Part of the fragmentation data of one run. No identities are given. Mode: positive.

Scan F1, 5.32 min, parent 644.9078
Large [>20%]	199.1684,641.8914,642.3821
Medium [5-20%]	111.0423,133.0868,177.1115,200.1718,243.1196,261.1329,263.1157,277.2285,287.1505,405.8019,459.2940,460.2874,492.8690,538.1058,578.3412,587.0276,633.9310,634.3887,639.3789,641.3522,641.8592,642.7046,642.8844,643.0120,643.3666

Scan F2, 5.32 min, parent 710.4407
Large [>20%]	199.1700,200.1732,707.9255,708.4275,708.9361
Medium [5-20%]	89.0631,133.0857,175.0563,208.0995,243.2002,321.7502,371.2235,393.2053,438.2412,526.7519,537.8015,547.8297,608.3107,649.9594,666.8837,685.3682,685.8926,691.6111,693.6884,707.3983,707.5443,708.3383,708.8533

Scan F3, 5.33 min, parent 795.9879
Large [>20%]	199.1695,200.1753,793.5032,794.0019,795.9774
Medium [5-20%]	95.0851,117.0957,133.0851,160.1599,195.1188,201.1138,246.1455,374.7988,446.2819,481.2605,504.3390,552.7368,589.3621,741.3912,746.9324,766.1921,770.7941,783.4471,784.9794,785.4892,792.4489,793.3488,794.1344

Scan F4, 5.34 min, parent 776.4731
Large [>20%]	199.1694,773.9634,774.4730,774.9622
Medium [5-20%]	133.0880,177.1130,200.1728,239.1466,259.1099,287.1357,328.2054,337.1074,437.2338,481.2467,594.0144,613.8602,636.3921,663.6151,680.4631,686.8675,729.5494,732.4287,754.4387,759.0820,765.9348,772.4827,772.8488,773.4432

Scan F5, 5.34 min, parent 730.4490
Large [>20%]	199.1694,727.4665,727.9683,728.4722,730.4409
Medium [5-20%]	99.0475,133.0867,143.0744,200.1707,375.1975,525.2999,672.5823,699.3771,703.8376,705.3205,710.0965,710.9497,711.8458,718.9540,719.4525,719.9557,721.4376,721.7410,722.4135,724.2161,727.6497,728.6583,728.8853

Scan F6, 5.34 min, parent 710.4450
Large [>20%]	199.1692,707.9266,708.4276,708.9286
Medium [5-20%]	133.0849,200.1678,263.0515,305.1140,327.2013,331.1691,365.1355,393.2152,481.2582,586.0269,599.8044,613.2544,635.6299,657.1572,667.4361,682.4197,683.8695,687.8996,699.4111,699.9313,707.3093,707.3840,707.4220,708.0900

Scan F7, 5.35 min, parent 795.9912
Large [>20%]	199.1694,793.5028,794.0029
Medium [5-20%]	91.0538,95.0890,131.0699,133.0846,177.1124,199.2057,200.1708,307.1630,311.2147,331.1511,389.1558,481.2427,503.3102,523.2724,551.8118,671.2169,679.9033,719.4516,753.2707,760.3919,774.3752,784.9883,785.4913,787.7995,793.9128

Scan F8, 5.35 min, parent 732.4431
Large [>20%]	133.0847,199.1702,200.1737,721.4243,721.9335,729.9398,730.4412,730.9368
Medium [5-20%]	177.1065,201.1748,288.1524,371.2317,382.2254,420.8950,437.1854,565.2808,567.1893,591.3690,622.3719,663.5333,675.3232,682.3420,702.1035,708.4182,717.6929,723.3605,729.4111,730.3339

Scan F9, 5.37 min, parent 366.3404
Large [>20%]	366.3368
Small [<5%]	102.0899,109.1005,118.9965,120.1017,234.0761,286.9924,295.9222,313.9103,323.9903,326.0333

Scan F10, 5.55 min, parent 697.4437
Large [>20%]	199.1690,697.4380
Medium [5-20%]	111.0466,133.0880,137.0571,155.0731,176.1050,178.1132,188.9366,199.0906,200.1753,215.0982,227.2001,228.1986,239.1460,243.1960,299.1562,305.1591,331.1654,331.2500,349.1816,371.2277,397.2515,459.2895,656.8869,683.4067,691.4181,691.9988

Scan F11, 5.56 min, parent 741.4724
Large [>20%]	199.1699,200.1734,227.2019,741.4655
Medium [5-20%]	112.0440,133.0845,135.0800,137.0582,151.0932,199.1058,228.2067,260.8601,289.1589,327.1976,346.3984,393.2057,455.2472,540.6552,569.3158,658.2073,675.3947,733.4315,736.1273,737.4537,737.7506,738.0045,738.1451,738.4125

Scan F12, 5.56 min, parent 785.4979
Large [>20%]	199.1701,227.2001,785.4883
Medium [5-20%]	125.0620,133.0880,133.1093,173.9928,177.1132,200.1727,219.1173,228.2041,243.1218,261.1289,281.9559,315.2963,371.2327,394.1981,417.9225,437.2457,499.2903,532.6597,612.8408,673.2422,770.1813,771.9701,772.8210,780.1545,782.8460

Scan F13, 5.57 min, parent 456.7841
Large [>20%]	199.1696,448.2670,448.7690,456.7792
Medium [5-20%]	133.0837,197.1095,200.1727,201.1747,227.1993,349.1900,445.7907,446.2853,446.7845,449.2733,454.2964,454.8064
Small [<5%]	95.0859,155.0697,204.0897,219.1233,263.1611,318.1552,321.1339,371.7105,391.1977,392.2057,448.3338,449.7661

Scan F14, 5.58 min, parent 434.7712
Large [>20%]	199.1703,426.2516
Medium [5-20%]	155.1434,200.1744,349.1814,423.7743,426.7575,427.2567,434.7653
Small [<5%]	111.0445,129.0532,133.0870,155.0756,186.0917,216.1258,219.1174,241.1430,242.1382,260.1138,307.1803,307.6886,326.7195,351.7063,357.1598,384.2452,395.0213,415.2514,426.5136

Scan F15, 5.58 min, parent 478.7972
Large [>20%]	199.1697,470.2776,478.7906
Medium [5-20%]	133.0846,200.1724,467.8008,468.3040,470.7808,471.2834,476.3094,476.8138
Small [<5%]	125.0604,139.0742,177.1117,183.0794,238.1045,304.7043,351.2032,351.7175,366.1505,391.1977,459.2846,469.3078

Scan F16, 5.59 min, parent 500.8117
Large [>20%]	199.1698,489.8147,492.2924,500.8064
Medium [5-20%]	99.0487,200.1713,233.0685,283.1692,293.6830,329.1894,490.3118,492.7918,493.2910,498.3265,498.8276
Small [<5%]	177.1091,223.1025,243.1354,258.1411,259.1195,285.1599,287.1441,297.1480,351.7064,391.2174,479.8784,481.3058,490.8298

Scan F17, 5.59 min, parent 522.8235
Large [>20%]	199.1695,200.1727,511.8229,514.3015,520.3383,520.8467,522.8178
Medium [5-20%]	99.0455,155.1474,207.1201,238.1300,260.1093,287.1543,326.7231,349.1607,383.8556,395.2427,448.2707,500.1260,501.8170,512.3322,513.8373,514.8143,515.1451,516.3206,519.7309,519.9711

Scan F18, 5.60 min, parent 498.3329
Large [>20%]	199.1689,200.1712,489.8146,492.2924,492.7905,498.3292
Medium [5-20%]	99.0435,133.0914,134.0895,191.1237,218.1003,225.1801,262.2621,305.1486,331.1800,339.1913,359.7307,371.2469,391.1931,397.0234,422.1317,441.1809,463.2486,468.9745,481.2556,490.3194,490.8217,491.6919

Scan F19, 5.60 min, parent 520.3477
Large [>20%]	199.1697,511.8190,514.8085,520.3449
Medium [5-20%]	99.0426,100.0532,133.0853,156.0750,177.1091,200.1749,238.0932,281.0554,316.7773,395.2348,439.7456,446.9709,455.2558,476.6913,485.3047,488.9097,496.5134,507.4846,511.0874,511.2897,512.3211,512.8318,513.3180,514.3067

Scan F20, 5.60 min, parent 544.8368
Large [>20%]	199.1697,534.3400,542.3578,542.8558,544.8301
Medium [5-20%]	133.0824,175.0960,195.0660,200.1732,201.1751,228.2124,357.1936,359.7194,425.7216,479.2487,499.0018,503.4305,519.2913,529.0503,533.8389,534.8555,536.3068,537.6685,539.3663,540.3021,540.6276,542.6588,543.2935

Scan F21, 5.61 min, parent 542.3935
Large [>20%]	199.1684,200.1727,227.2030,542.3861
Medium [5-20%]	155.1447,177.1114,201.1716,230.1564,243.1939,252.1262,307.1729,331.2500,332.2404,349.2568,409.6798,442.4799,481.2540,482.1145,507.4973,511.8420,518.2988,520.0202,525.3674,525.8259,526.3661,526.8157,531.2009,539.9567

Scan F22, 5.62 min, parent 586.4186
Large [>20%]	199.1685,200.1735,227.1990,569.3839,586.4139
Medium [5-20%]	133.0900,173.9952,183.1712,184.1142,225.1797,247.1568,283.8416,293.2977,296.1443,331.2446,435.2040,459.2812,489.7710,499.1920,526.3777,526.9343,527.0895,544.2895,570.3942,577.0223,578.8719,579.3215,581.3428

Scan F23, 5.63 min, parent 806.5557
Large [>20%]	199.1682,806.5468
Medium [5-20%]	133.0869,200.1715,227.2019,789.5282,790.5087,791.9938,799.0225,802.5114
Small [<5%]	134.0879,183.1038,186.0913,199.1182,221.1473,271.2231,331.1742,331.2394,375.2831,419.2965,492.2993,658.4559,686.0637,765.9647,801.4745,802.1589,803.4306,803.5172

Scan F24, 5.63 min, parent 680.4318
Large [>20%]	227.1984,677.9103,678.4241,678.9210,680.4236
Medium [5-20%]	132.0765,137.0626,155.0703,157.0797,177.1151,225.1020,307.1621,328.9290,393.2142,519.1406,541.2505,562.2742,583.3430,608.0355,646.2588,654.9863,658.3589,676.4818,677.3997,677.7363,678.3058,678.3652,678.7098

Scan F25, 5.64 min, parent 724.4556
Large [>20%]	227.1994,722.4344,724.4461
Medium [5-20%]	114.1050,151.1002,177.1100,200.1773,224.9976,239.1307,256.1352,374.7402,415.2453,459.2742,461.7553,465.2394,479.2372,491.8583,505.2510,524.3539,638.3883,702.7287,709.6710,713.4138,713.9313,714.4273,719.9351,720.4206,721.9383

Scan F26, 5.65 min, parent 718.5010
Large [>20%]	133.0870,199.1702,227.2001,713.4234,713.9414,718.4970
Medium [5-20%]	177.1136,183.1793,200.1690,228.2063,322.8246,349.1920,393.2172,409.1691,466.2312,502.8145,549.3199,692.4429,695.0035,701.4676,701.8023,702.4554,703.4781,710.9604,711.4549,711.9724,714.4441,715.4059

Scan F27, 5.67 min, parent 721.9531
Large [>20%]	227.2006,481.2552,719.4198,719.4594,719.9688,720.4263,720.4425
Medium [5-20%]	111.0424,122.0719,133.0886,166.0963,209.0903,225.1232,228.2042,239.1495,287.1473,305.1560,375.2053,437.2306,570.3148,597.3022,662.7954,699.8973,702.9302,710.9640,713.9442,717.4473,719.6546

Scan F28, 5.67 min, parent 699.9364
Large [>20%]	133.0825,227.2015,697.4474,697.9506,699.9266
Medium [5-20%]	99.0454,109.1004,134.0905,141.0955,175.0911,177.1123,199.1691,228.2046,305.1416,375.1932,393.2148,479.2293,481.2635,525.2723,618.4889,658.4225,674.0470,688.9538,690.2737,690.4446,691.9152,692.4201,696.0525

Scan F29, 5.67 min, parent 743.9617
Large [>20%]	133.0867,177.1122,199.1692,227.1999,525.2921,732.9685,733.4521,741.4755,741.9824,743.9537
Medium [5-20%]	109.1087,131.0733,228.2036,399.2724,482.2633,569.3262,586.2864,619.8048,644.3306,682.3674,711.2971,713.9050,733.9805,735.4388,738.1048,738.4201,740.1366,740.3717

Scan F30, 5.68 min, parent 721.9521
Large [>20%]	227.1999,719.4230,719.4657,719.9689,721.9459
Medium [5-20%]	133.0852,228.2018,331.1705,344.3502,399.2698,481.2627,710.9471,711.4586,713.4387,713.9398
Small [<5%]	135.0684,155.0698,218.1148,287.1604,349.1729,437.2322,477.2337,697.3591,699.3754,700.9285,704.5176,712.3864,714.4488

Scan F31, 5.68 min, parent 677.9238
Large [>20%]	227.1996,666.9232,675.3882,675.4408,675.9412,676.3946,677.9196
Medium [5-20%]	133.0859,155.0680,177.1110,228.2048,229.1995,239.1504,349.1839,393.2037,421.2454,437.2336,481.2660,525.2794,647.8882,655.8943,659.4042,667.4196,669.4027,669.7129,669.9236,670.3972,672.4219

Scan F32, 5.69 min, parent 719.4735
Large [>20%]	227.2003,228.2027,711.9512,719.4682
Medium [5-20%]	109.0693,117.0999,133.0852,177.1089,199.0989,199.1668,210.1207,224.0536,297.1786,375.2066,437.2442,481.2611,482.1628,526.2823,569.3055,613.3425,652.3289,662.2887,669.3837,677.3876,710.9404,711.4466,713.4391,716.4543

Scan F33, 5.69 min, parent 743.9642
Large [>20%]	133.0858,227.2019,733.4704,741.4827,741.9807,743.9601
Medium [5-20%]	177.1125,228.2030,239.1516,243.1221,283.1746,296.1753,359.2914,459.2841,482.2870,610.3182,614.3868,657.6664,677.3855,696.8447,719.3975,723.9694,729.9140,732.9639,734.4706,735.4525,740.8477,742.0604

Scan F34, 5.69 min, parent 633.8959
Large [>20%]	227.2003,228.2022,623.3984,631.9221,633.8932
Medium [5-20%]	131.0733,173.0824,178.1158,221.1378,309.1660,309.1974,437.2410,517.7969,525.2896,534.2988,591.9902,607.6639,611.3452,620.2552,622.8945,625.3678,628.1331,628.7172,630.7178,631.0714,631.2311,631.4116

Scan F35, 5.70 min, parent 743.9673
Large [>20%]	227.2014,741.4758,741.9822,743.9581
Medium [5-20%]	133.0849,177.1118,199.0986,228.2060,243.1149,283.1744,305.1588,437.2348,463.2498,551.3036,575.3685,732.9777,733.4761,733.9637,735.4435,735.9416,740.8781,742.4026
Small [<5%]	377.2968,481.2733,509.2594,637.8229,703.4205,736.8164

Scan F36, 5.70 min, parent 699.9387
Large [>20%]	227.2002,697.4562,697.9515,699.9312
Medium [5-20%]	111.0442,133.0870,155.0681,216.2076,228.2030,243.1268,331.1783,393.2073,437.2327,481.2649,503.2543,525.2866,688.9359,689.4333,689.9413,691.4083,691.9233,697.3603
Small [<5%]	91.0461,201.1154,500.2502,511.2309,514.7838,623.9545

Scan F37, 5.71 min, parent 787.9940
Large [>20%]	227.2007,785.5037,786.0099
Medium [5-20%]	122.0675,131.0710,133.0862,134.0905,144.0796,177.1137,221.1378,228.2048,305.1545,333.2670,349.1815,375.2066,393.2152,426.2975,437.2358,438.2399,521.2591,525.2855,613.3583,641.3228,663.4226,776.9907,777.4988,778.5095,779.9583

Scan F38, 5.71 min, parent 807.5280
Large [>20%]	133.0884,227.1999,228.2016,807.5193
Medium [5-20%]	177.1103,199.0914,221.1359,243.1166,282.8646,305.1610,425.2845,481.2590,482.2502,507.2856,525.2786,564.2663,569.3094,621.3253,680.9139,687.5602,722.3922,759.3379,763.3929,765.9371,768.4579,799.5045,801.9662,802.0058

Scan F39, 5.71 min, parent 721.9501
Large [>20%]	227.2011,719.4690,719.9703,721.9429
Medium [5-20%]	133.0857,134.0882,137.0619,183.1772,228.2024,243.1246,349.1809,481.2622,710.9536,711.4520,713.4261,713.9282
Small [<5%]	95.0511,177.1103,195.1230,269.1469,287.1492,437.2386,525.2897,680.3978,711.9342,714.9362,715.9371,718.9550

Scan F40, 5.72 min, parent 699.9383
Large [>20%]	227.2005,697.4527,697.9547,699.9310
Medium [5-20%]	133.0851,177.1121,228.2044,437.2365,481.2644,680.9268,688.9395,689.4365,691.4167,691.9240
Small [<5%]	99.0454,111.0438,175.0959,239.1452,261.1286,265.1667,288.1508,332.1682,438.2370,463.2745,658.3810,669.8929,680.4316,689.9387

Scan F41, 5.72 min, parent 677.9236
Large [>20%]	227.2011,667.4336,675.4415,675.9395,677.9182
Medium [5-20%]	111.0436,131.0719,133.0880,177.1102,199.1064,221.1374,228.2042,229.2088,287.1496,305.1588,393.2088,437.2384,481.2628,525.2865,636.8795,658.9188,666.9263,667.9281,669.4067,669.9081,670.4161,672.7415,674.8368

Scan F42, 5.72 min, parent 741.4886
Large [>20%]	133.0861,227.1999,741.4790
Medium [5-20%]	177.1161,228.2029,261.1299,265.1643,331.1798,349.1864,438.2446,481.2664,699.9416,732.9656,733.4573,733.9629,735.4418,735.9478,736.4385
Small [<5%]	95.0489,243.1277,284.1902,305.1509,460.2875,463.2425,702.4092,702.8971,737.4221,739.9783

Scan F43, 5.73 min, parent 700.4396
Large [>20%]	227.2002,697.4528,697.9591,700.4355
Medium [5-20%]	97.1002,133.0856,177.1124,228.2051,305.1561,437.2317,481.2643,525.2900,688.9384,689.4469,689.9438,691.4218,691.9277,698.4564
Small [<5%]	111.0453,134.0891,137.0622,261.1303,331.1810,349.1806,419.2302,575.2759,690.4517,692.4097

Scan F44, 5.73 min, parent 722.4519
Large [>20%]	227.2012,228.2035,719.4670,719.9688,720.4705,722.4433
Medium [5-20%]	113.0605,133.0864,177.1128,393.2115,437.2407,481.2608,623.3536,710.9553,711.4531,711.9566,713.4338,714.4264,719.8743
Small [<5%]	131.0723,199.0951,217.1022,349.1842,525.2859,654.3361,680.9005,713.9266,720.3789

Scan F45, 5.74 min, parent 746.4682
Large [>20%]	227.2003,228.2040,743.4253,743.9539,744.4568,744.9583
Medium [5-20%]	131.0675,133.0852,217.1087,287.1459,305.1577,393.2114,437.2372,481.2639,569.3105,721.9252,735.9381,742.4833,742.9861
Small [<5%]	111.0439,525.2856,597.7994,641.0341,702.4025,703.4133,719.9664,735.4481,736.4494

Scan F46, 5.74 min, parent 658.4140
Large [>20%]	227.2002,655.3751,655.9049,656.4034,656.9062
Medium [5-20%]	133.0859,137.0594,177.1131,228.2046,647.3937,647.8829,648.4051,650.7352,656.0789
Small [<5%]	183.1722,217.1059,261.1274,331.1750,415.2627,443.2961,479.2596,482.2696,565.2842,578.0068,621.0129,632.8105,646.4171,654.9272

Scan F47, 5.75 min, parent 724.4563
Large [>20%]	227.2011,721.9402,722.4445,722.9446
Medium [5-20%]	133.0873,228.2047,481.2603,591.3047,713.4315,713.9285,721.4124
Small [<5%]	109.1027,113.0615,177.1124,305.1563,375.1961,399.2669,437.2375,438.2344,525.2851,680.3970,699.3981,714.4369,714.9375,720.4644,720.9723,721.4839,722.1056

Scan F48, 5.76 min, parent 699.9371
Large [>20%]	227.2007,228.2049,688.9447,697.4546,697.9554,699.9297
Medium [5-20%]	133.0852,177.1102,287.1501,393.2086,689.4456,689.9447,691.4150,692.4259
Small [<5%]	113.0601,175.0908,183.1738,239.1463,243.1219,261.1354,349.1787,359.2859,399.2728,503.3269,525.2938,691.9197,696.7455,697.5249

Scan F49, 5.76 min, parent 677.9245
Large [>20%]	227.2014,675.4408,677.9172
Medium [5-20%]	131.0695,133.0874,228.2042,243.1211,305.1534,437.2381,666.9257,667.4293,669.4047,675.9415
Small [<5%]	113.0607,177.1102,229.2073,288.1524,328.2113,331.1706,482.2672,655.3613,658.9165,667.9321,669.9040,670.4011,671.0931

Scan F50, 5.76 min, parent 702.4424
Large [>20%]	227.2009,228.2036,699.4033,699.9323,700.4332,700.9317
Medium [5-20%]	133.0853,437.2407,481.2640,525.2813,691.4165,691.9195,692.4208,698.4648
Small [<5%]	111.0447,199.1004,217.1077,229.2145,261.1261,482.2752,487.3182,526.2883,569.3160,591.2896,689.9504,698.9634,700.5504,700.7640

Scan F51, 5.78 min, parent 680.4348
Large [>20%]	227.2007,677.9147,678.4173
Medium [5-20%]	133.0858,228.2042,331.1775,669.4012,677.3867,678.0809,678.9203
Small [<5%]	111.0438,131.0710,137.0617,177.1104,229.2068,243.1252,283.1740,287.1437,311.1968,349.1915,437.2299,481.2649,525.2883,655.3689,667.9184,669.9108,670.4015,678.7490

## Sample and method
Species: Homo sapiens
Mass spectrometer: maXis
Material: skin swab
Dataset: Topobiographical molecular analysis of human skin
